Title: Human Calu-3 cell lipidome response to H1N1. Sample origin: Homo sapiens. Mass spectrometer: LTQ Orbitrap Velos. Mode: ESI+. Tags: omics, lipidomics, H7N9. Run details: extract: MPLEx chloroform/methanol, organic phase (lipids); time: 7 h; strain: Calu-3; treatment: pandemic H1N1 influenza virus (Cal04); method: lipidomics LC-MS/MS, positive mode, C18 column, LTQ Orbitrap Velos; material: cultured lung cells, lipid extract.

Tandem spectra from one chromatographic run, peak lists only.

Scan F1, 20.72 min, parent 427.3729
Mz 269.147 Int 999 / Mz 287.184 Int 285 / Mz 128.961 Int 155 / Mz 409.244 Int 118 / Mz 111.030 Int 48 / Mz 410.258 Int 46

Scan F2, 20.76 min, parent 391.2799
Mz 149.021 Int 999 / Mz 181.024 Int 262 / Mz 167.032 Int 80 / Mz 166.999 Int 59 / Mz 148.989 Int 46 / Mz 95.084 Int 41

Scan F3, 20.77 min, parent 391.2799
Mz 279.117 Int 999 / Mz 148.949 Int 648 / Mz 180.977 Int 222 / Mz 373.235 Int 210 / Mz 261.139 Int 193 / Mz 113.072 Int 188 / Mz 166.929 Int 130 / Mz 391.281 Int 77
Mz 335.078 Int 45 / Mz 211.221 Int 44

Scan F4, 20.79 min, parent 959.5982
Mz 480.317 Int 999 / Mz 462.270 Int 190 / Mz 339.267 Int 124 / Mz 941.603 Int 46

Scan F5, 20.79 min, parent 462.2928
Mz 155.008 Int 999 / Mz 308.291 Int 841 / Mz 462.293 Int 712 / Mz 290.280 Int 374 / Mz 265.249 Int 318 / Mz 247.239 Int 107 / Mz 444.282 Int 99 / Mz 135.115 Int 85
Mz 339.285 Int 85 / Mz 95.084 Int 79

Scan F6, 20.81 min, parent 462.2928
Mz 419.238 Int 999 / Mz 444.288 Int 711 / Mz 308.251 Int 531 / Mz 445.240 Int 176 / Mz 247.254 Int 87 / Mz 265.315 Int 67

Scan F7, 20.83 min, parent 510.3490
Mz 492.351 Int 999 / Mz 184.001 Int 583 / Mz 493.380 Int 455 / Mz 255.305 Int 62

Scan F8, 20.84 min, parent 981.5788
Mz 459.242 Int 999 / Mz 339.285 Int 186 / Mz 539.194 Int 177 / Mz 595.220 Int 154 / Mz 274.954 Int 110 / Mz 441.232 Int 106 / Mz 292.964 Int 72 / Mz 330.979 Int 66
Mz 859.463 Int 64 / Mz 502.279 Int 57

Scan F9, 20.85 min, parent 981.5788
Mz 502.311 Int 999 / Mz 920.604 Int 553 / Mz 859.501 Int 179 / Mz 963.886 Int 152 / Mz 964.739 Int 86 / Mz 459.371 Int 80 / Mz 441.242 Int 59

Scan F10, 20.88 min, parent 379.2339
Mz 362.237 Int 999 / Mz 361.236 Int 890 / Mz 295.083 Int 270 / Mz 225.222 Int 221 / Mz 267.191 Int 184 / Mz 317.162 Int 170 / Mz 370.177 Int 158 / Mz 221.196 Int 157
Mz 156.130 Int 154 / Mz 296.969 Int 137

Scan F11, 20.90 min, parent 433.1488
Mz 433.149 Int 999 / Mz 98.983 Int 197 / Mz 244.994 Int 101 / Mz 377.087 Int 93 / Mz 210.947 Int 56 / Mz 321.025 Int 55 / Mz 147.115 Int 45 / Mz 208.950 Int 42
Mz 279.111 Int 27 / Mz 223.049 Int 24

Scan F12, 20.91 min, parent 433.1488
Mz 377.074 Int 999 / Mz 320.950 Int 876 / Mz 335.166 Int 366 / Mz 279.060 Int 349 / Mz 322.912 Int 320 / Mz 244.942 Int 135 / Mz 215.096 Int 118 / Mz 222.996 Int 115
Mz 319.011 Int 77 / Mz 271.257 Int 59

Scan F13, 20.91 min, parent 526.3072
Mz 341.301 Int 999 / Mz 106.049 Int 959 / Mz 133.084 Int 577 / Mz 465.220 Int 233 / Mz 155.008 Int 177 / Mz 177.110 Int 146 / Mz 483.241 Int 91 / Mz 354.295 Int 74
Mz 167.977 Int 53 / Mz 184.071 Int 52

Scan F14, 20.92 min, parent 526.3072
Mz 508.303 Int 999 / Mz 509.388 Int 355 / Mz 341.283 Int 213 / Mz 421.273 Int 48

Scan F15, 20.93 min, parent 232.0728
Mz 232.073 Int 999 / Mz 204.078 Int 147 / Mz 105.032 Int 115 / Mz 174.125 Int 10 / Mz 203.070 Int 7 / Mz 177.068 Int 7 / Mz 222.088 Int 6

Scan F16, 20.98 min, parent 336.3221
Mz 319.293 Int 999 / Mz 301.241 Int 478 / Mz 280.101 Int 282 / Mz 272.305 Int 150 / Mz 244.140 Int 115 / Mz 318.244 Int 75 / Mz 212.234 Int 54 / Mz 198.131 Int 52
Mz 216.187 Int 47 / Mz 226.273 Int 43

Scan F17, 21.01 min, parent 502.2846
Mz 441.261 Int 999 / Mz 459.269 Int 855 / Mz 484.304 Int 169

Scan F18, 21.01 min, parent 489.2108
Mz 377.087 Int 999 / Mz 321.025 Int 672 / Mz 489.210 Int 440 / Mz 433.148 Int 248 / Mz 147.019 Int 161 / Mz 165.029 Int 52 / Mz 117.009 Int 46

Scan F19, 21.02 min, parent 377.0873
Mz 321.025 Int 999 / Mz 377.087 Int 993 / Mz 147.019 Int 407 / Mz 223.049 Int 156 / Mz 165.029 Int 134 / Mz 241.059 Int 94 / Mz 175.013 Int 70 / Mz 244.994 Int 49
Mz 117.009 Int 44

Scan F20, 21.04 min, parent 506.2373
Mz 104.106 Int 999 / Mz 365.301 Int 818 / Mz 184.070 Int 374 / Mz 447.272 Int 369 / Mz 463.255 Int 191 / Mz 250.251 Int 137 / Mz 446.272 Int 112 / Mz 108.043 Int 94
Mz 95.084 Int 87 / Mz 433.687 Int 71

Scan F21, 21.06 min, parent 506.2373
Mz 489.174 Int 999 / Mz 365.335 Int 388 / Mz 488.356 Int 188 / Mz 433.048 Int 135 / Mz 419.266 Int 68 / Mz 445.888 Int 49 / Mz 463.340 Int 49

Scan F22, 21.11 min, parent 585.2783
Mz 97.075 Int 999 / Mz 133.084 Int 87 / Mz 525.249 Int 43

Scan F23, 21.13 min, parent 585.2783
Mz 567.359 Int 999 / Mz 568.436 Int 519 / Mz 566.443 Int 213 / Mz 525.323 Int 202 / Mz 576.152 Int 171 / Mz 524.330 Int 107 / Mz 549.493 Int 104 / Mz 499.389 Int 92
Mz 371.306 Int 77 / Mz 511.288 Int 70

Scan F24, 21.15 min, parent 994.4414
Mz 976.745 Int 999 / Mz 975.626 Int 718 / Mz 943.474 Int 708 / Mz 907.741 Int 669 / Mz 921.845 Int 486 / Mz 896.381 Int 477 / Mz 909.321 Int 467 / Mz 984.627 Int 464
Mz 876.146 Int 446 / Mz 933.603 Int 425

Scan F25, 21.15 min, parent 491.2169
Mz 491.212 Int 999 / Mz 435.154 Int 620 / Mz 379.092 Int 351 / Mz 378.090 Int 200 / Mz 434.151 Int 162 / Mz 323.031 Int 93 / Mz 322.028 Int 81 / Mz 117.008 Int 57
Mz 176.990 Int 51 / Mz 147.019 Int 38

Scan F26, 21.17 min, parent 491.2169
Mz 435.284 Int 999 / Mz 434.213 Int 166 / Mz 379.196 Int 139 / Mz 378.137 Int 75 / Mz 473.381 Int 60 / Mz 433.504 Int 53

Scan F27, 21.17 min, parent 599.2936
Mz 219.171 Int 999 / Mz 163.109 Int 835 / Mz 107.048 Int 200 / Mz 470.222 Int 164

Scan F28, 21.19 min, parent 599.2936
Mz 470.235 Int 999 / Mz 526.296 Int 350 / Mz 581.258 Int 284 / Mz 582.263 Int 140 / Mz 541.371 Int 125 / Mz 514.392 Int 105 / Mz 543.338 Int 81 / Mz 590.508 Int 80
Mz 521.557 Int 72 / Mz 539.236 Int 69

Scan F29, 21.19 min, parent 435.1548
Mz 435.154 Int 999 / Mz 98.983 Int 343 / Mz 379.092 Int 174 / Mz 246.998 Int 158 / Mz 147.115 Int 128 / Mz 245.998 Int 112 / Mz 244.994 Int 111 / Mz 323.029 Int 79
Mz 148.118 Int 73 / Mz 322.028 Int 52

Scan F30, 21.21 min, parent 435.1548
Mz 379.094 Int 999 / Mz 322.927 Int 725 / Mz 337.161 Int 393 / Mz 378.058 Int 238 / Mz 320.950 Int 219 / Mz 324.967 Int 180 / Mz 335.254 Int 121 / Mz 417.388 Int 102
Mz 322.046 Int 79 / Mz 210.903 Int 78

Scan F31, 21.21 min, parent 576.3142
Mz 119.084 Int 999 / Mz 433.149 Int 323 / Mz 377.087 Int 235 / Mz 514.231 Int 131 / Mz 263.125 Int 122 / Mz 133.063 Int 111 / Mz 133.085 Int 74 / Mz 167.977 Int 74
Mz 277.213 Int 65 / Mz 515.233 Int 63

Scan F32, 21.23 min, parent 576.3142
Mz 433.144 Int 999 / Mz 531.310 Int 911 / Mz 559.393 Int 604 / Mz 558.608 Int 340 / Mz 557.481 Int 134 / Mz 520.298 Int 130 / Mz 517.305 Int 102 / Mz 523.240 Int 101
Mz 515.266 Int 98 / Mz 516.287 Int 95

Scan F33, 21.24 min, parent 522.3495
Mz 184.071 Int 999 / Mz 104.106 Int 507 / Mz 522.348 Int 180 / Mz 504.338 Int 97

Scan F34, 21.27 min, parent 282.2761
Mz 265.242 Int 999 / Mz 264.329 Int 638 / Mz 247.289 Int 429 / Mz 123.147 Int 126 / Mz 236.772 Int 106 / Mz 222.165 Int 94 / Mz 240.300 Int 74 / Mz 219.086 Int 64
Mz 93.043 Int 50 / Mz 95.100 Int 50

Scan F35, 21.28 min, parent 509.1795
Mz 453.164 Int 999 / Mz 335.148 Int 803 / Mz 271.204 Int 250 / Mz 279.096 Int 193 / Mz 397.054 Int 168 / Mz 320.991 Int 135 / Mz 491.283 Int 113 / Mz 422.253 Int 91
Mz 492.329 Int 89 / Mz 215.150 Int 89

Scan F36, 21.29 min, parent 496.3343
Mz 184.071 Int 999 / Mz 104.106 Int 423 / Mz 496.333 Int 146 / Mz 478.323 Int 73

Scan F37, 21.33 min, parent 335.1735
Mz 279.089 Int 999 / Mz 243.150 Int 451 / Mz 271.149 Int 400 / Mz 223.004 Int 193 / Mz 277.051 Int 150 / Mz 281.085 Int 95 / Mz 213.178 Int 88 / Mz 215.071 Int 73
Mz 317.150 Int 54 / Mz 305.090 Int 43

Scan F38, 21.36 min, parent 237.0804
Mz 195.034 Int 999 / Mz 116.967 Int 522 / Mz 237.081 Int 129 / Mz 134.977 Int 80

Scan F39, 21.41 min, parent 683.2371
Mz 194.985 Int 999 / Mz 627.366 Int 199 / Mz 665.559 Int 88 / Mz 623.355 Int 54 / Mz 624.555 Int 44

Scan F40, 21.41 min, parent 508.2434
Mz 321.025 Int 999 / Mz 155.008 Int 708 / Mz 104.106 Int 227 / Mz 147.115 Int 212 / Mz 453.116 Int 205 / Mz 223.049 Int 178 / Mz 184.071 Int 173 / Mz 397.055 Int 114
Mz 239.043 Int 105 / Mz 267.264 Int 90

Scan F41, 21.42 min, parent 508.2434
Mz 421.278 Int 999 / Mz 491.276 Int 359 / Mz 490.476 Int 336 / Mz 463.002 Int 210 / Mz 449.287 Int 118 / Mz 448.204 Int 103 / Mz 320.936 Int 100 / Mz 453.197 Int 68
Mz 367.204 Int 61 / Mz 371.075 Int 59

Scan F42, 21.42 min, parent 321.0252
Mz 147.019 Int 999 / Mz 321.025 Int 738 / Mz 165.029 Int 302 / Mz 175.013 Int 212 / Mz 241.059 Int 117 / Mz 254.979 Int 45

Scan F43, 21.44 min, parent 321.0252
Mz 146.979 Int 999 / Mz 241.002 Int 371 / Mz 255.000 Int 164 / Mz 175.061 Int 84 / Mz 165.090 Int 77 / Mz 303.237 Int 73 / Mz 209.000 Int 62 / Mz 223.123 Int 58
Mz 302.296 Int 48

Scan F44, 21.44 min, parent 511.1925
Mz 456.134 Int 999 / Mz 455.129 Int 225

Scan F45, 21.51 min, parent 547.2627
Mz 529.465 Int 999 / Mz 530.502 Int 751 / Mz 516.059 Int 278 / Mz 528.464 Int 226 / Mz 487.333 Int 194 / Mz 371.396 Int 181 / Mz 208.008 Int 127 / Mz 353.128 Int 124
Mz 489.278 Int 110 / Mz 515.281 Int 104

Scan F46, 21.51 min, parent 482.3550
Mz 104.106 Int 999 / Mz 482.354 Int 398 / Mz 184.071 Int 171

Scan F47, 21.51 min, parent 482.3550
Mz 104.065 Int 999 / Mz 465.396 Int 303 / Mz 464.312 Int 77 / Mz 482.350 Int 64

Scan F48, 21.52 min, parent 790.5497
Mz 605.700 Int 999 / Mz 591.478 Int 146 / Mz 773.508 Int 120 / Mz 772.486 Int 84 / Mz 731.526 Int 81 / Mz 747.760 Int 43 / Mz 705.137 Int 42

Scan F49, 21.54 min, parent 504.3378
Mz 445.263 Int 999 / Mz 104.106 Int 349 / Mz 504.337 Int 202

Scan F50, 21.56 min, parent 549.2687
Mz 184.071 Int 999 / Mz 104.106 Int 539 / Mz 185.074 Int 184 / Mz 531.356 Int 115 / Mz 105.109 Int 100 / Mz 462.261 Int 41

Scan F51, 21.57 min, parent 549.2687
Mz 531.393 Int 999 / Mz 530.399 Int 855 / Mz 184.020 Int 343 / Mz 493.302 Int 77 / Mz 184.992 Int 65 / Mz 532.138 Int 47

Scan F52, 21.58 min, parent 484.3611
Mz 484.360 Int 999 / Mz 104.106 Int 899 / Mz 105.109 Int 317 / Mz 184.071 Int 109 / Mz 185.074 Int 50 / Mz 106.109 Int 41

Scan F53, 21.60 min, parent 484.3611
Mz 104.048 Int 999 / Mz 105.051 Int 288 / Mz 467.343 Int 251 / Mz 466.486 Int 195 / Mz 106.063 Int 70 / Mz 425.213 Int 55 / Mz 424.418 Int 43

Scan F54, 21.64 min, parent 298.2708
Mz 88.044 Int 999 / Mz 280.251 Int 254 / Mz 281.214 Int 129 / Mz 211.192 Int 101 / Mz 263.262 Int 50 / Mz 158.162 Int 47 / Mz 220.123 Int 42

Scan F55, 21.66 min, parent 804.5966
Mz 184.071 Int 999 / Mz 133.084 Int 834 / Mz 177.109 Int 145 / Mz 117.089 Int 129 / Mz 97.101 Int 61 / Mz 664.195 Int 53 / Mz 185.072 Int 53 / Mz 801.592 Int 51
Mz 171.065 Int 50 / Mz 701.354 Int 48

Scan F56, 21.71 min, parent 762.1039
Mz 198.110 Int 999 / Mz 170.115 Int 338 / Mz 184.071 Int 222 / Mz 647.042 Int 103 / Mz 133.084 Int 68

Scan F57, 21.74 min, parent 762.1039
Mz 744.587 Int 999 / Mz 198.007 Int 456 / Mz 745.574 Int 261 / Mz 577.622 Int 134 / Mz 184.025 Int 100 / Mz 170.041 Int 91 / Mz 743.694 Int 78 / Mz 548.416 Int 51

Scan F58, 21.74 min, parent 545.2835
Mz 486.261 Int 999 / Mz 104.106 Int 684 / Mz 485.258 Int 408 / Mz 146.980 Int 256 / Mz 283.260 Int 166 / Mz 235.107 Int 152 / Mz 187.130 Int 125 / Mz 281.067 Int 123
Mz 487.231 Int 121 / Mz 105.109 Int 118

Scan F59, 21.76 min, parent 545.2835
Mz 487.229 Int 999 / Mz 486.271 Int 499 / Mz 485.333 Int 241 / Mz 527.306 Int 142 / Mz 528.318 Int 111 / Mz 509.254 Int 85 / Mz 353.181 Int 68 / Mz 489.287 Int 59
Mz 403.223 Int 59 / Mz 510.471 Int 55

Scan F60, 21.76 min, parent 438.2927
Mz 266.281 Int 999 / Mz 284.291 Int 437 / Mz 420.282 Int 206 / Mz 438.292 Int 197 / Mz 364.257 Int 132

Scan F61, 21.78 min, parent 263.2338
Mz 263.233 Int 999 / Mz 245.223 Int 190 / Mz 109.100 Int 106 / Mz 95.084 Int 97 / Mz 123.115 Int 75 / Mz 137.131 Int 42 / Mz 135.115 Int 36 / Mz 149.131 Int 36
Mz 175.146 Int 34 / Mz 121.100 Int 33

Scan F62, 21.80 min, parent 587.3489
Mz 98.983 Int 999 / Mz 109.027 Int 546 / Mz 261.033 Int 532 / Mz 163.058 Int 293 / Mz 283.259 Int 243 / Mz 127.037 Int 201 / Mz 229.140 Int 173 / Mz 155.009 Int 132
Mz 443.248 Int 85 / Mz 145.048 Int 75

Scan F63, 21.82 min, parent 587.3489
Mz 260.973 Int 999 / Mz 425.307 Int 316 / Mz 327.269 Int 190 / Mz 569.519 Int 135 / Mz 502.497 Int 111 / Mz 283.292 Int 96 / Mz 243.007 Int 81 / Mz 570.441 Int 59
Mz 407.388 Int 58 / Mz 527.298 Int 58

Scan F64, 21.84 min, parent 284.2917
Mz 266.278 Int 999 / Mz 267.286 Int 445 / Mz 249.214 Int 222 / Mz 238.284 Int 198 / Mz 240.280 Int 185 / Mz 242.194 Int 141 / Mz 212.259 Int 132 / Mz 177.982 Int 128
Mz 239.221 Int 109 / Mz 267.911 Int 96

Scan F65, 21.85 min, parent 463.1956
Mz 257.031 Int 999 / Mz 463.195 Int 707 / Mz 193.060 Int 460 / Mz 163.050 Int 179 / Mz 179.045 Int 106 / Mz 177.065 Int 101 / Mz 161.034 Int 79 / Mz 211.070 Int 73
Mz 197.055 Int 51 / Mz 243.015 Int 47

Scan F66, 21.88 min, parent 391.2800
Mz 279.068 Int 999 / Mz 148.923 Int 949 / Mz 260.981 Int 324 / Mz 113.081 Int 266 / Mz 373.306 Int 149 / Mz 167.019 Int 112 / Mz 331.226 Int 44

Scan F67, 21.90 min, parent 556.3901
Mz 104.106 Int 999 / Mz 556.390 Int 487 / Mz 184.071 Int 206

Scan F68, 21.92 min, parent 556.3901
Mz 538.303 Int 999 / Mz 539.553 Int 634 / Mz 415.314 Int 337 / Mz 283.348 Int 320 / Mz 547.600 Int 232 / Mz 494.248 Int 192 / Mz 371.239 Int 157 / Mz 229.083 Int 155
Mz 521.391 Int 132 / Mz 496.396 Int 115

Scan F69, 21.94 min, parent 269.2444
Mz 237.181 Int 999 / Mz 251.194 Int 309 / Mz 219.182 Int 275 / Mz 233.254 Int 63

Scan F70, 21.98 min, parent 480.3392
Mz 480.339 Int 999 / Mz 339.285 Int 148 / Mz 104.106 Int 142 / Mz 240.096 Int 51 / Mz 184.071 Int 35 / Mz 181.024 Int 31 / Mz 308.291 Int 8 / Mz 199.130 Int 7
Mz 273.025 Int 6

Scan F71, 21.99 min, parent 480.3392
Mz 462.288 Int 999 / Mz 339.266 Int 334 / Mz 240.047 Int 208 / Mz 104.038 Int 146 / Mz 180.981 Int 93 / Mz 419.224 Int 49 / Mz 184.098 Int 46 / Mz 272.988 Int 42

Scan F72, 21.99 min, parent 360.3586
Mz 360.358 Int 999 / Mz 119.084 Int 762 / Mz 240.266 Int 223 / Mz 136.110 Int 65

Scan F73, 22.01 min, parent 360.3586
Mz 240.228 Int 999 / Mz 119.009 Int 568 / Mz 242.203 Int 285 / Mz 136.042 Int 70 / Mz 342.256 Int 50

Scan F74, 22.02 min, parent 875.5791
Mz 438.281 Int 999 / Mz 690.750 Int 880 / Mz 857.709 Int 350 / Mz 831.139 Int 238 / Mz 689.979 Int 187 / Mz 814.598 Int 164 / Mz 286.107 Int 130 / Mz 790.281 Int 126
Mz 788.605 Int 108 / Mz 856.850 Int 102

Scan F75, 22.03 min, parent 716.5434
Mz 133.084 Int 999 / Mz 177.110 Int 255 / Mz 117.090 Int 136 / Mz 184.071 Int 130 / Mz 97.100 Int 56 / Mz 131.069 Int 54

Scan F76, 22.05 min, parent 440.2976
Mz 268.288 Int 999 / Mz 266.281 Int 659 / Mz 267.284 Int 383 / Mz 286.298 Int 310 / Mz 284.291 Int 149 / Mz 366.263 Int 102 / Mz 285.294 Int 96 / Mz 422.289 Int 59

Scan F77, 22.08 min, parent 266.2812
Mz 248.244 Int 999 / Mz 249.124 Int 158 / Mz 206.042 Int 135 / Mz 182.079 Int 95 / Mz 124.098 Int 88 / Mz 112.134 Int 66 / Mz 209.196 Int 56 / Mz 190.105 Int 54
Mz 191.047 Int 50

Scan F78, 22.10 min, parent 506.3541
Mz 506.354 Int 999 / Mz 104.106 Int 329 / Mz 240.096 Int 124 / Mz 184.071 Int 115 / Mz 181.024 Int 78 / Mz 365.300 Int 34 / Mz 124.998 Int 29

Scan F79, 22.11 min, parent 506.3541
Mz 488.325 Int 999 / Mz 365.270 Int 501 / Mz 240.048 Int 275 / Mz 180.951 Int 130 / Mz 104.076 Int 91 / Mz 489.370 Int 64 / Mz 447.219 Int 61 / Mz 184.008 Int 51

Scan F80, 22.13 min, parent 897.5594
Mz 836.616 Int 999 / Mz 460.285 Int 947 / Mz 583.189 Int 907 / Mz 854.580 Int 480 / Mz 614.308 Int 476 / Mz 879.601 Int 305 / Mz 765.626 Int 296 / Mz 838.557 Int 282
Mz 712.677 Int 276 / Mz 810.407 Int 264

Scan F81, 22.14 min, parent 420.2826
Mz 403.319 Int 999 / Mz 266.303 Int 338 / Mz 171.078 Int 278 / Mz 267.250 Int 133 / Mz 402.295 Int 63

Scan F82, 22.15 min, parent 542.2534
Mz 97.100 Int 999 / Mz 111.116 Int 764 / Mz 283.259 Int 443 / Mz 125.131 Int 387 / Mz 185.115 Int 220 / Mz 209.224 Int 180 / Mz 215.125 Int 152 / Mz 95.048 Int 127
Mz 482.244 Int 127 / Mz 139.146 Int 126

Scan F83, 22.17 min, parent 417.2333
Mz 176.990 Int 999 / Mz 417.232 Int 672 / Mz 117.068 Int 557 / Mz 120.965 Int 148 / Mz 337.267 Int 132 / Mz 91.053 Int 125 / Mz 147.115 Int 63 / Mz 283.260 Int 61
Mz 228.999 Int 59 / Mz 399.221 Int 43

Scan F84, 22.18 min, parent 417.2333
Mz 399.245 Int 999 / Mz 223.140 Int 785 / Mz 400.185 Int 438 / Mz 177.001 Int 283 / Mz 361.121 Int 277 / Mz 211.073 Int 248 / Mz 207.101 Int 199 / Mz 117.052 Int 164
Mz 407.799 Int 148 / Mz 311.335 Int 130

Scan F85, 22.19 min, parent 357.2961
Mz 296.291 Int 999 / Mz 115.038 Int 200 / Mz 287.003 Int 194 / Mz 316.854 Int 126 / Mz 268.992 Int 42 / Mz 267.964 Int 41

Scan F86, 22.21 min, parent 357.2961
Mz 296.297 Int 999 / Mz 339.268 Int 548 / Mz 265.250 Int 464 / Mz 269.074 Int 451 / Mz 282.132 Int 178 / Mz 271.078 Int 128 / Mz 315.321 Int 125 / Mz 239.206 Int 124
Mz 135.107 Int 120 / Mz 217.143 Int 108

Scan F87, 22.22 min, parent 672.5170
Mz 133.084 Int 999 / Mz 177.110 Int 271 / Mz 117.090 Int 106 / Mz 489.348 Int 94 / Mz 97.100 Int 52 / Mz 111.116 Int 44

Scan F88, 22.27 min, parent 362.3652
Mz 362.365 Int 999 / Mz 120.087 Int 207 / Mz 119.084 Int 196 / Mz 241.269 Int 63 / Mz 242.272 Int 43 / Mz 121.091 Int 38 / Mz 240.265 Int 20 / Mz 243.285 Int 9

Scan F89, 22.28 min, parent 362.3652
Mz 241.252 Int 999 / Mz 242.254 Int 790 / Mz 120.081 Int 687 / Mz 119.119 Int 650 / Mz 240.213 Int 297 / Mz 244.255 Int 228 / Mz 121.104 Int 131 / Mz 345.201 Int 97
Mz 344.256 Int 88 / Mz 303.212 Int 57

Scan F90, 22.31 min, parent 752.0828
Mz 143.068 Int 999 / Mz 184.071 Int 571 / Mz 115.074 Int 521 / Mz 663.386 Int 88 / Mz 171.062 Int 79 / Mz 266.280 Int 65 / Mz 647.026 Int 56 / Mz 125.058 Int 51
Mz 111.044 Int 50 / Mz 221.051 Int 50

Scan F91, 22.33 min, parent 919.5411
Mz 482.255 Int 999 / Mz 421.203 Int 502 / Mz 167.978 Int 200 / Mz 544.197 Int 43

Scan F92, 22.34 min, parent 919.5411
Mz 482.232 Int 999 / Mz 858.496 Int 122 / Mz 887.479 Int 103 / Mz 421.300 Int 73

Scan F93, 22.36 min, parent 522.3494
Mz 184.071 Int 999 / Mz 104.106 Int 409 / Mz 522.348 Int 152 / Mz 504.338 Int 83

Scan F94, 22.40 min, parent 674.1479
Mz 128.069 Int 999 / Mz 210.146 Int 516 / Mz 100.075 Int 199 / Mz 547.049 Int 166 / Mz 182.152 Int 108 / Mz 133.084 Int 89 / Mz 100.111 Int 59 / Mz 184.071 Int 47

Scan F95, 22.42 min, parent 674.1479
Mz 656.506 Int 999 / Mz 210.028 Int 498 / Mz 657.484 Int 192 / Mz 655.504 Int 43

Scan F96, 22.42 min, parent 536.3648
Mz 184.071 Int 999 / Mz 104.106 Int 467 / Mz 536.364 Int 170 / Mz 518.353 Int 88 / Mz 299.058 Int 68 / Mz 281.047 Int 65 / Mz 149.043 Int 42

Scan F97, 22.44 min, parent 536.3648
Mz 518.437 Int 999 / Mz 519.223 Int 203 / Mz 184.017 Int 190 / Mz 503.081 Int 93 / Mz 280.998 Int 54 / Mz 364.328 Int 42

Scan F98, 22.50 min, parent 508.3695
Mz 104.075 Int 999 / Mz 490.373 Int 163 / Mz 421.219 Int 114 / Mz 184.090 Int 112 / Mz 449.399 Int 99 / Mz 447.310 Int 70 / Mz 431.323 Int 56

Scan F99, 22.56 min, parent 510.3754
Mz 104.106 Int 999 / Mz 184.071 Int 389 / Mz 105.109 Int 310 / Mz 510.377 Int 241 / Mz 185.075 Int 83 / Mz 124.998 Int 56 / Mz 186.075 Int 55 / Mz 106.109 Int 49

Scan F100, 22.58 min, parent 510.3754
Mz 492.401 Int 999 / Mz 493.419 Int 354 / Mz 184.140 Int 301 / Mz 501.965 Int 91 / Mz 450.430 Int 86 / Mz 504.564 Int 85 / Mz 449.303 Int 81 / Mz 498.962 Int 74
Mz 451.386 Int 65 / Mz 452.762 Int 48
